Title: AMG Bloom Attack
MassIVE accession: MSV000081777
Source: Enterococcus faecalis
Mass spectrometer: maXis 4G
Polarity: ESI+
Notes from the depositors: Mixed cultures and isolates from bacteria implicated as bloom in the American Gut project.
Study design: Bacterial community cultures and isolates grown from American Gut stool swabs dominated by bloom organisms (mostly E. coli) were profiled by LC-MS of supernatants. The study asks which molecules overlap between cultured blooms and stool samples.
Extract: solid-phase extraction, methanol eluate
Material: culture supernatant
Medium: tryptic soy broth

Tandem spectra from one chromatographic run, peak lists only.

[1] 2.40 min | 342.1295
342.1294;23%,
230.0840;12%,
229.0813;100%,
211.0765;13%,
183.0899;10%,
116.0333;3%,
86.0678;13%

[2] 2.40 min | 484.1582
484.1583;36%,
466.1531;5%,
438.1664;2%,
385.1215;11%,
367.1174;2%,
273.0767;13%,
272.0736;100%,
270.0953;5%,
254.0694;4%,
226.0826;2%,
216.0726;7%,
215.0703;68%,
213.0914;8%,
185.1056;12%,
169.0791;2%,
155.0316;24%,
127.0451;20%,
86.0679;9%

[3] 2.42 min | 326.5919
311.1067;2%,
310.1049;15%,
245.0469;11%,
244.0444;100%,
227.0240;16%,
214.0883;2%,
213.0860;19%,
211.0708;4%,
198.0611;3%,
197.0597;15%,
191.0799;4%,
186.1041;4%,
185.1005;44%,
183.0853;2%,
170.0773;2%,
169.0746;21%,
147.0247;21%,
130.0038;13%,
115.0459;3%,
101.0346;2%,
86.0657;32%,
84.0143;6%

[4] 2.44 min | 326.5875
311.1053;2%,
310.1003;13%,
245.0442;10%,
244.0410;100%,
227.0205;15%,
213.0826;20%,
211.0690;3%,
198.0580;3%,
197.0568;16%,
191.0777;5%,
186.1010;5%,
185.0979;40%,
183.0834;3%,
169.0724;24%,
147.0230;24%,
130.0022;17%,
128.0597;5%,
115.0452;4%,
101.0339;3%,
87.0676;3%,
86.0646;38%,
84.0128;7%

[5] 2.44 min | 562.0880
562.0875;4%,
361.0677;3%,
360.0652;16%,
334.0224;2%,
316.0185;9%,
230.0747;12%,
229.0720;100%,
203.0297;7%,
185.0251;9%,
175.0445;5%,
141.0139;2%,
130.0388;8%,
104.0144;9%

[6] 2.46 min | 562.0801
562.0793;4%,
361.0621;3%,
360.0605;16%,
334.0191;2%,
316.0148;8%,
230.0717;12%,
229.0690;100%,
203.0268;8%,
185.0229;10%,
175.0424;7%,
157.0391;2%,
141.0127;3%,
130.0369;10%,
104.0131;11%

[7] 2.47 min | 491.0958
344.0481;2%,
263.0374;5%,
235.0531;11%,
230.0683;12%,
229.0660;100%,
136.0223;25%

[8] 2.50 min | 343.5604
311.0544;12%,
310.0705;2%,
278.0396;2%,
243.0337;3%,
230.0623;12%,
229.0595;100%,
217.0435;5%,
216.0438;3%,
215.0448;4%,
214.0409;36%,
197.0212;9%,
186.0578;15%,
185.0884;3%,
183.0723;6%,
169.0381;20%,
157.0427;6%,
156.0299;17%,
155.0170;9%,
154.0332;3%,
142.0619;3%,
142.0383;29%,
140.0234;3%,
127.0329;11%,
120.0302;10%,
115.0382;2%,
113.0234;3%,
112.0395;15%,
86.0593;4%

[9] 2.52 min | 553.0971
553.0958;3%,
327.0702;18%,
326.0678;100%,
325.0473;5%,
230.0589;4%,
229.0563;32%,
228.0365;6%,
200.0533;14%,
183.0337;3%,
155.0509;5%,
141.0415;4%,
126.0009;2%,
86.0582;5%

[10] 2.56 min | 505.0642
277.0245;4%,
249.0429;10%,
230.0496;12%,
229.0470;100%,
136.0111;21%,
86.0551;6%

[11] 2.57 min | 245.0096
245.0097;100%,
218.0302;1%,
217.0284;8%,
172.0285;6%,
155.0015;3%,
153.9986;42%,
152.9916;6%,
148.0022;1%,
137.0050;1%,
130.9853;2%,
126.0174;1%,
125.0100;1%,
121.0244;5%,
120.0218;53%,
103.0026;2%,
98.0111;11%

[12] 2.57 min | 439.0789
439.0791;83%,
342.0732;7%,
328.0641;3%,
327.0533;6%,
326.0494;39%,
325.0736;9%,
324.0714;59%,
310.0612;2%,
296.0883;3%,
230.0448;3%,
229.0432;38%,
213.0571;10%,
212.0436;10%,
211.0419;100%,
197.0325;4%,
185.0744;4%,
184.0624;5%,
183.0602;50%,
169.0493;3%,
155.0059;4%,
127.0249;3%,
125.9928;5%,
120.0214;2%,
116.0134;24%,
110.0174;3%,
98.0118;5%,
86.0540;42%

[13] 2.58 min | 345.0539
330.0362;2%,
319.0580;4%,
279.0100;3%,
261.0071;3%,
252.0319;11%,
251.0283;80%,
234.0113;8%,
233.0239;2%,
230.0461;6%,
229.0438;50%,
224.0496;6%,
223.0474;51%,
217.0454;7%,
211.0419;5%,
206.0308;4%,
183.0621;5%,
179.0479;4%,
178.0472;38%,
165.9796;11%,
161.0288;2%,
137.9993;8%,
117.0166;2%,
116.0139;42%,
111.0205;5%,
110.0173;100%,
95.0129;2%,
92.9992;4%,
86.0539;27%,
83.0196;2%

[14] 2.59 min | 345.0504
330.0271;3%,
319.0530;3%,
279.0062;2%,
252.0288;10%,
251.0261;75%,
234.0081;7%,
233.0249;2%,
230.0436;7%,
229.0415;51%,
224.0478;6%,
223.0450;52%,
217.0427;5%,
211.0387;4%,
206.0274;4%,
190.0409;2%,
183.0580;6%,
179.0489;4%,
178.0458;38%,
165.9781;10%,
137.9971;7%,
116.0126;41%,
111.0185;5%,
110.0160;100%,
95.0116;3%,
92.9971;3%,
86.0524;26%,
83.0184;4%

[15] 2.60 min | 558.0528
362.0174;2%,
361.0162;21%,
360.0135;100%,
264.0121;4%,
263.0088;29%,
199.0456;4%,
171.0642;4%,
98.0105;2%

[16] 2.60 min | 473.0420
473.0413;7%,
376.0374;6%,
245.0074;11%,
230.0436;12%,
229.0413;100%,
217.0264;15%,
120.0204;5%

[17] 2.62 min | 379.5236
373.9896;8%,
345.0181;11%,
344.0153;90%,
342.0167;8%,
326.0150;27%,
316.0137;15%,
273.0280;6%,
269.0377;8%,
268.0356;62%,
247.0096;10%,
246.0131;12%,
245.0090;91%,
244.0132;10%,
230.0085;4%,
229.0432;9%,
229.0073;36%,
226.9916;61%,
218.0330;13%,
217.0274;93%,
200.0141;5%,
199.0113;39%,
197.0320;8%,
194.0285;13%,
185.0763;10%,
183.0243;23%,
171.0297;62%,
169.0518;7%,
169.0134;17%,
143.0478;83%,
141.0331;11%,
120.0216;47%,
119.0306;8%,
118.0284;100%,
102.0044;56%,
86.0540;10%,
84.0024;28%

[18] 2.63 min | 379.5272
373.9890;10%,
345.0197;11%,
344.0170;82%,
342.0235;8%,
326.0172;31%,
316.0168;20%,
273.0302;8%,
269.0402;13%,
268.0369;52%,
247.0089;11%,
245.0123;73%,
244.0122;40%,
229.0456;13%,
229.0097;38%,
226.9955;56%,
219.0427;9%,
218.0353;8%,
217.0300;79%,
213.0592;11%,
211.0426;8%,
199.0137;31%,
185.0777;20%,
183.0245;22%,
171.0314;69%,
169.0539;14%,
169.0175;15%,
147.0057;8%,
144.0523;8%,
143.0489;64%,
141.0340;15%,
120.0224;44%,
118.0293;100%,
116.0136;14%,
102.0054;58%,
86.0542;19%,
84.0033;34%

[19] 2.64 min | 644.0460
589.0257;12%,
588.0236;41%,
532.0496;5%,
531.0478;25%,
530.0446;71%,
512.0473;5%,
491.0161;4%,
471.0011;3%,
415.0374;5%,
399.0100;4%,
376.0436;8%,
345.0209;7%,
344.0186;47%,
341.0177;4%,
326.0479;5%,
303.0100;3%,
302.0081;10%,
268.0398;4%,
247.0092;3%,
245.0119;9%,
244.0144;4%,
230.0496;12%,
230.0062;6%,
229.0451;100%,
226.9947;17%,
217.0296;15%,
199.0133;14%,
183.0605;7%,
182.0047;4%,
175.9969;4%,
155.0072;24%,
143.0490;4%,
127.0255;21%,
120.0224;10%,
116.0121;4%,
86.0552;6%

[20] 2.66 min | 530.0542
530.0544;17%,
399.0210;4%,
376.0528;8%,
371.0385;2%,
303.0146;2%,
302.0118;10%,
284.0057;3%,
274.0309;4%,
230.0525;14%,
229.0492;100%,
156.0130;2%,
155.0097;20%,
127.0281;20%,
120.0250;7%,
86.0556;2%

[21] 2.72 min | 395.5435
394.0128;28%,
318.0091;19%,
302.0219;15%,
261.0133;12%,
245.0233;27%,
233.0260;12%,
229.0588;48%,
229.0023;65%,
217.0429;34%,
217.0056;80%,
203.9970;10%,
202.9955;49%,
201.9970;10%,
184.0224;12%,
183.0136;29%,
171.0233;10%,
169.0650;15%,
169.0071;13%,
168.0094;34%,
167.0026;15%,
157.0112;10%,
156.0147;28%,
155.0147;13%,
146.0161;13%,
146.0006;15%,
145.0139;100%,
144.0207;17%,
136.0181;56%,
132.0251;32%,
130.0090;25%,
127.0328;12%,
120.0300;47%,
118.0148;11%,
116.0202;27%,
110.0247;11%,
86.0585;21%

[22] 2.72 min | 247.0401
247.0382;100%,
245.0225;6%,
230.0244;6%,
220.0613;9%,
219.0556;30%,
205.9918;4%,
203.0326;2%,
202.9476;4%,
202.0412;7%,
188.9993;6%,
176.0163;3%,
175.0526;5%,
174.8875;4%,
174.0546;35%,
173.9857;3%,
173.9475;4%,
169.0710;3%,
157.0244;3%,
156.0232;11%,
154.9975;3%,
153.9953;2%,
153.0006;5%,
146.0173;3%,
144.0202;3%,
130.9889;4%,
121.0308;13%,
120.0279;59%,
115.0030;7%,
112.9851;7%,
105.0772;5%,
105.0216;4%,
100.0342;13%,
99.0162;4%,
91.0139;6%,
84.0361;3%

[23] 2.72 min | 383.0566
381.0580;4%,
369.0993;4%,
368.0892;6%,
367.0290;2%,
327.0069;3%,
323.0772;6%,
322.0494;4%,
300.0225;4%,
299.0245;30%,
295.0505;3%,
283.0302;2%,
275.0367;7%,
256.0540;6%,
255.0520;23%,
250.0087;4%,
247.0487;4%,
244.0255;5%,
238.0370;4%,
229.0570;4%,
222.0246;3%,
182.0133;4%,
181.0903;3%,
152.0163;4%,
147.0177;3%,
136.0249;6%,
134.0123;11%,
127.0665;4%,
120.0297;8%,
120.0066;4%,
119.0087;4%,
117.0222;6%,
116.0210;100%,
110.0242;4%,
109.0307;3%,
86.0590;27%,
84.0091;2%

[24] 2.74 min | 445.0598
408.0223;2%,
400.0388;8%,
399.0378;30%,
384.0729;13%,
383.0701;58%,
371.0588;3%,
365.0685;3%,
360.0416;4%,
342.0415;2%,
337.0847;2%,
302.0249;3%,
286.0579;14%,
264.0321;3%,
263.0297;19%,
261.0175;3%,
252.0282;3%,
246.0296;3%,
245.0265;23%,
236.0493;11%,
235.0467;62%,
230.0611;9%,
229.0596;66%,
218.0473;3%,
217.0441;24%,
183.0721;3%,
156.0183;2%,
155.0169;17%,
137.0213;11%,
136.0186;100%,
127.0324;10%,
120.0306;12%,
118.9988;4%,
116.0224;8%,
91.0153;3%,
86.0595;7%

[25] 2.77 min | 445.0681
417.0515;3%,
408.0315;2%,
400.0470;8%,
399.0438;34%,
384.0788;12%,
383.0774;55%,
365.0734;2%,
360.0501;4%,
342.0464;2%,
337.0906;3%,
302.0296;4%,
286.0646;15%,
264.0410;2%,
263.0353;18%,
252.0354;2%,
246.0320;3%,
245.0318;21%,
236.0546;8%,
235.0505;56%,
233.0375;2%,
230.0669;7%,
229.0636;56%,
218.0492;4%,
217.0476;24%,
155.0195;19%,
148.0145;2%,
137.0240;9%,
136.0213;100%,
127.0353;10%,
120.0321;11%,
119.0013;5%,
91.0161;5%,
86.0613;5%

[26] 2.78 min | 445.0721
417.0494;3%,
400.0500;8%,
399.0485;31%,
384.0856;11%,
383.0810;64%,
360.0509;5%,
342.0489;4%,
337.0935;3%,
331.0460;3%,
314.0558;2%,
302.0332;4%,
287.0684;3%,
286.0646;16%,
270.0396;3%,
264.0392;3%,
263.0360;21%,
252.0363;3%,
246.0358;3%,
245.0335;21%,
236.0558;11%,
235.0528;60%,
230.0702;8%,
229.0659;67%,
218.0510;4%,
217.0498;25%,
183.0787;5%,
155.0212;26%,
137.0261;11%,
136.0220;100%,
132.0507;3%,
127.0367;14%,
120.0345;13%,
119.0018;7%,
116.0251;3%,
91.0171;3%,
86.0630;9%

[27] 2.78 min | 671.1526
671.1534;7%,
475.0999;3%,
474.0964;29%,
473.0926;100%,
376.0778;9%,
360.0520;5%,
342.0499;3%,
296.0823;2%,
279.0618;8%,
263.0376;6%,
245.0325;10%,
229.0654;2%,
218.0529;2%,
217.0489;17%,
195.0353;3%,
171.0829;3%,
126.0040;3%,
120.0337;14%,
98.0215;2%

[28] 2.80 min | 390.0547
390.0559;4%,
388.0461;5%,
343.0526;3%,
259.0080;10%,
247.0472;8%,
232.0296;4%,
231.0248;52%,
230.0135;20%,
229.0109;19%,
225.0434;3%,
219.0666;8%,
197.0529;14%,
187.9997;3%,
186.0201;11%,
185.0077;13%,
184.0065;25%,
183.0215;22%,
166.0226;36%,
151.0299;8%,
150.0232;3%,
149.0005;2%,
147.0218;4%,
146.0054;4%,
133.0577;4%,
132.0507;38%,
131.0152;7%,
130.0134;11%,
129.0152;3%,
121.0365;7%,
120.0342;100%,
116.0256;6%,
105.0270;4%,
103.0136;3%,
87.0645;3%,
86.0630;58%,
84.0116;20%

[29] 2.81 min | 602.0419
602.0432;10%,
488.0228;8%,
487.0206;35%,
461.0353;4%,
460.0391;16%,
459.0358;47%,
361.0624;25%,
360.0587;100%,
342.0066;6%,
341.0095;13%,
340.0068;74%,
330.0471;4%,
329.0584;7%,
326.0912;3%,
312.0289;4%,
274.0378;3%,
265.0550;6%,
263.0413;18%,
256.9993;6%,
246.0393;12%,
245.0383;56%,
242.9895;4%,
235.0585;4%,
230.0273;8%,
229.0699;7%,
218.0562;13%,
217.0531;92%,
215.0047;5%,
213.0796;4%,
167.0197;27%,
159.9904;6%,
155.0230;4%,
136.0246;8%,
120.0354;29%,
116.0267;43%,
86.0643;4%

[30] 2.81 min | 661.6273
584.1089;5%,
583.1049;14%,
497.1324;5%,
496.1287;14%,
476.1170;4%,
455.0960;5%,
398.0982;3%,
397.0956;9%,
373.0334;3%,
355.0336;3%,
343.0569;2%,
342.0534;5%,
298.0665;15%,
296.0877;4%,
280.0653;3%,
247.0292;2%,
246.0260;11%,
245.0231;100%,
244.0394;4%,
242.0603;3%,
230.0305;3%,
229.0712;6%,
222.0432;3%,
217.0524;6%,
199.0343;9%,
197.0553;8%,
195.0418;4%,
192.0419;4%,
183.0822;3%,
181.0294;5%,
171.0490;8%,
169.0698;5%,
120.0353;6%,
101.0318;6%,
86.0633;13%,
84.0131;5%

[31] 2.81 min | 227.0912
227.0921;100%,
211.9550;1%,
211.0340;2%,
199.1067;11%,
183.1248;1%,
183.0896;2%,
183.0239;5%,
182.0836;14%,
181.9306;1%,
181.0289;1%,
180.0370;1%,
171.0487;1%,
166.0591;1%,
155.1035;1%,
154.1017;8%,
154.0802;1%,
153.9907;1%,
142.0092;1%,
141.0572;1%,
138.0622;1%,
131.0629;1%,
126.9990;1%,
125.0275;1%,
122.0484;1%,
114.0477;7%,
113.0734;1%,
111.0083;1%,
94.0282;1%,
87.0669;4%,
86.0634;38%,
86.0405;1%

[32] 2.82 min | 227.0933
227.0933;100%,
204.0441;1%,
200.1112;2%,
199.1089;12%,
183.0301;2%,
182.0885;22%,
181.0316;3%,
171.0486;3%,
164.0868;1%,
156.0332;1%,
155.1097;2%,
154.1037;5%,
140.0608;1%,
117.0305;1%,
115.0519;2%,
114.0515;8%,
112.0700;2%,
99.0665;2%,
87.0656;1%,
86.0640;40%,
84.9993;1%

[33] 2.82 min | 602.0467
602.0510;8%,
488.0235;8%,
487.0239;29%,
461.0412;3%,
460.0417;9%,
459.0385;40%,
365.0911;3%,
362.0673;4%,
361.0640;19%,
360.0618;100%,
341.0127;12%,
340.0095;55%,
330.0450;4%,
326.0904;3%,
312.0254;3%,
265.0576;3%,
263.0437;19%,
257.0022;5%,
246.0435;7%,
245.0397;44%,
242.9926;5%,
230.0285;6%,
229.0718;9%,
218.0578;9%,
217.0549;66%,
215.0076;5%,
213.0822;4%,
183.0836;4%,
167.0212;24%,
159.9936;3%,
155.0253;4%,
136.0263;3%,
120.0368;20%,
117.0299;3%,
116.0278;47%,
86.0643;7%

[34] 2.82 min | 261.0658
261.0661;88%,
234.0786;2%,
233.0799;18%,
217.0653;2%,
216.0599;12%,
189.0774;3%,
188.0737;15%,
170.0397;2%,
148.0222;3%,
132.0340;4%,
121.0416;9%,
120.0366;100%,
114.0485;6%,
114.0026;4%,
105.0319;5%,
103.0143;5%,
93.0351;2%,
91.0213;5%,
86.0644;15%

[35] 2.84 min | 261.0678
261.0683;100%,
234.0852;5%,
233.0821;26%,
220.0325;2%,
216.0615;13%,
189.0810;4%,
188.0775;19%,
170.0412;2%,
145.0390;2%,
143.0370;3%,
121.0412;11%,
120.0377;91%,
119.0326;2%,
113.9996;3%,
112.9933;4%,
105.0323;3%,
103.0163;4%,
86.0655;28%

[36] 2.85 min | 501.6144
473.1117;6%,
408.0534;7%,
400.0690;5%,
399.0645;21%,
388.0585;4%,
384.1039;15%,
383.0976;57%,
376.0927;13%,
360.0698;6%,
358.0863;7%,
337.1033;4%,
286.0774;22%,
273.0687;5%,
263.0464;4%,
261.0331;5%,
246.0484;6%,
245.0456;14%,
235.0642;5%,
233.0480;5%,
230.0773;18%,
229.0762;100%,
218.0632;6%,
217.0569;20%,
214.0885;5%,
213.0871;35%,
186.1036;7%,
185.1017;64%,
183.0858;7%,
155.0268;32%,
136.0280;47%,
127.0423;12%,
120.0384;18%,
119.0046;5%,
116.0286;6%,
87.0682;5%,
86.0660;50%

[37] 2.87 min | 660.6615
584.1314;6%,
583.1276;13%,
492.1518;6%,
489.1340;4%,
472.0848;5%,
455.1142;8%,
427.1264;5%,
425.1232;9%,
396.1343;5%,
395.1335;21%,
367.1486;5%,
345.0688;16%,
344.0663;100%,
342.0681;14%,
326.0627;5%,
297.0998;5%,
296.0974;26%,
295.0904;4%,
247.0462;5%,
245.0454;9%,
229.0417;11%,
228.0288;5%,
227.0268;23%,
217.0598;11%,
209.0215;4%,
199.0409;15%,
198.0651;4%,
197.0621;40%,
195.0464;6%,
170.0795;4%,
169.0767;33%,
126.0114;4%,
120.0401;14%,
101.0360;5%,
86.0672;10%,
84.0156;6%

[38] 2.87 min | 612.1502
584.1313;15%,
583.1260;31%,
455.1147;18%,
345.0685;19%,
344.0662;100%,
343.0721;11%,
342.0699;26%,
328.0181;10%,
298.1150;13%,
287.0556;32%,
259.0682;24%,
245.0424;44%,
230.0382;45%,
229.0801;15%,
229.0387;18%,
227.0281;32%,
217.0605;35%,
209.0211;9%,
199.0776;89%,
199.0433;28%,
197.0640;10%,
195.0484;15%,
183.0866;15%,
181.0376;10%,
174.0079;64%,
172.0940;12%,
171.0912;49%,
169.0772;17%,
136.0299;11%,
126.0081;14%,
120.0399;42%,
116.0315;16%,
101.0365;12%,
98.0263;11%,
86.0655;22%,
84.0150;10%

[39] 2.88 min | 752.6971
751.1855;4%,
638.1468;3%,
620.1407;2%,
573.6687;2%,
573.1652;4%,
537.1285;3%,
524.1508;2%,
523.6444;4%,
460.1149;2%,
459.1088;4%,
409.1117;4%,
362.0795;3%,
361.0784;24%,
360.0748;100%,
312.0897;3%,
308.0984;4%,
294.0845;3%,
264.0559;5%,
263.0534;36%,
244.0512;2%,
230.0388;3%,
229.0789;3%,
215.0669;3%,
211.0756;9%,
197.0646;4%,
195.0480;5%,
183.0892;9%,
169.0781;3%,
126.0130;4%,
86.0673;3%

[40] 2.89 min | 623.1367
607.1229;7%,
606.1166;23%,
584.1396;5%,
583.1355;8%,
455.1170;6%,
447.0829;4%,
440.1081;16%,
395.0632;13%,
378.0482;5%,
345.0743;5%,
344.0674;16%,
342.0730;6%,
326.1012;5%,
309.0443;14%,
282.0586;4%,
281.0580;21%,
245.0502;7%,
230.0833;14%,
230.0388;10%,
229.0798;100%,
227.0278;7%,
217.0632;10%,
213.0923;13%,
213.0347;4%,
212.0338;25%,
199.0411;7%,
185.1033;5%,
183.0885;6%,
168.0114;4%,
167.0257;6%,
156.0506;6%,
136.0299;8%,
126.0117;5%,
120.0412;11%,
116.0322;6%,
86.0671;16%
